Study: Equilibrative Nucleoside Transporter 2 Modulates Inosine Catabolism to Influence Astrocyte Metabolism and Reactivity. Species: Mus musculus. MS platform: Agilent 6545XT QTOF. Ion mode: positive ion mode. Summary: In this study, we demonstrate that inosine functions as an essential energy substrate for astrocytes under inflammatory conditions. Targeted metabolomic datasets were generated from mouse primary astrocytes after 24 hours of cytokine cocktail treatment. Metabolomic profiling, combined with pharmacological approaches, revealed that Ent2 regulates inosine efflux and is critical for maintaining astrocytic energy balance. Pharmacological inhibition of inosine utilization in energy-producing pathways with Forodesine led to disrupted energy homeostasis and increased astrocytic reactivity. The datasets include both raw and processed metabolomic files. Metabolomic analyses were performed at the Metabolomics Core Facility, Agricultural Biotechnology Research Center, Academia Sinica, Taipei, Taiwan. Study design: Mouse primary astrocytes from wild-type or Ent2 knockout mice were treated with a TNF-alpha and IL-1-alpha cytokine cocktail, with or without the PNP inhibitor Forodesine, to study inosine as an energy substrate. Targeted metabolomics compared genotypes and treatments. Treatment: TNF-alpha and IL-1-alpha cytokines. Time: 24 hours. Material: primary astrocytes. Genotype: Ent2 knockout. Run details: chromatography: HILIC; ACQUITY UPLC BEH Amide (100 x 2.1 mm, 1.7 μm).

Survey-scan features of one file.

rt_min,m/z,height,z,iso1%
0.80,659.285,1.7e3,-,-
0.80,654.331,1.8e4,1,24
0.80,695.357,1.1e4,1,26
0.80,637.304,2.3e3,1,27
0.81,589.326,3.0e3,1,33
0.81,543.341,1.9e3,-,-
0.82,434.312,3.3e4,1,17
0.82,491.358,1.2e4,-,-
0.82,445.211,3.4e3,-,-
0.82,371.100,2.7e3,1,30
0.82,463.129,2.2e3,1,35
0.82,531.273,2.0e3,1,30
0.82,502.315,1.9e3,-,-
0.82,223.063,1.8e3,-,-
0.82,548.299,1.7e3,1,28
0.83,393.287,3.8e5,1,18
0.83,376.260,1.8e5,1,14
0.83,398.241,8.4e3,1,22
0.83,473.264,6.7e3,1,25
0.84,415.212,4.1e4,1,16
0.84,432.237,1.2e4,1,18
0.84,119.086,4.3e3,-,-
0.84,135.017,6.5e3,-,-
0.84,370.979,2.9e3,-,-
0.84,368.982,2.8e3,-,-
0.84,721.927,2.2e3,-,-
0.84,723.923,1.7e3,-,-
0.92,384.259,4.8e3,1,14
0.92,428.284,4.6e3,-,-
0.92,472.310,3.1e3,-,-
0.92,340.232,2.7e3,-,-
0.92,516.336,2.0e3,-,-
0.93,98.975,3.2e3,-,-
0.93,215.125,1.9e3,-,-
0.93,137.013,1.8e3,-,-
0.99,157.083,3.4e3,-,-
1.01,224.128,5.6e3,1,11
1.01,118.086,2.9e3,-,-
1.09,192.160,8.4e3,-,-
1.09,181.026,2.6e3,-,-
1.09,283.174,2.2e3,-,-
1.09,239.148,3.0e3,-,-
1.09,217.104,2.1e3,-,-
1.10,89.059,2.1e3,-,-
1.11,314.991,1.0e4,-,-
1.11,257.971,3.6e3,1,10
1.11,157.096,2.8e3,-,-
1.12,312.977,5.3e4,1,8
1.12,344.019,7.1e3,1,15
1.12,298.096,6.0e3,1,13
1.12,136.062,2.3e3,-,-
1.12,227.176,2.1e3,1,15
1.24,157.083,2.4e4,1,6
1.24,387.101,1.7e3,-,-
1.24,121.089,4.4e3,-,-
1.24,164.144,3.5e3,-,-
1.25,231.027,1.3e6,1,9
1.25,199.984,5.0e5,1,6
1.25,122.097,4.0e5,1,6
1.25,174.004,7.3e4,1,5
1.25,253.008,4.5e4,1,7
1.25,142.962,3.5e4,1,5
1.25,116.016,2.4e4,-,-
1.25,116.983,1.2e4,1,4
1.25,150.128,9.1e3,1,9
1.25,84.974,5.8e3,-,-
1.25,108.080,3.4e3,-,-
1.25,74.096,3.1e3,-,-
1.25,114.967,3.0e3,-,-
1.25,106.066,1.7e3,-,-
1.25,97.065,1.7e3,-,-
1.25,148.112,1.7e3,-,-
1.25,102.128,1.7e3,-,-
1.26,156.139,1.3e5,1,6
1.26,136.112,4.0e4,1,6
1.26,116.107,3.5e4,1,5
1.26,142.122,3.4e4,1,7
1.26,58.065,1.4e4,-,-
1.26,386.156,3.7e3,1,19
1.26,268.981,3.0e3,-,-
1.26,154.123,1.8e3,-,-
1.26,107.073,1.8e3,-,-
1.27,192.160,1.5e4,1,8
1.27,198.149,2.9e3,-,-
1.27,152.107,2.0e3,-,-
1.27,180.175,2.0e3,-,-
1.27,100.076,2.0e3,-,-
1.27,101.071,2.0e3,-,-
1.27,162.127,2.0e3,-,-
1.27,170.117,1.9e3,-,-
1.28,138.091,5.0e4,1,5
1.28,119.086,2.8e3,-,-
1.28,70.029,2.3e3,-,-
1.28,96.068,1.7e3,-,-
1.29,239.149,6.7e4,1,6
1.29,283.175,4.6e4,1,7
1.29,388.254,3.1e4,1,11
1.29,344.228,2.8e4,1,11
1.29,432.280,2.4e4,1,14
1.29,476.306,1.9e4,1,11
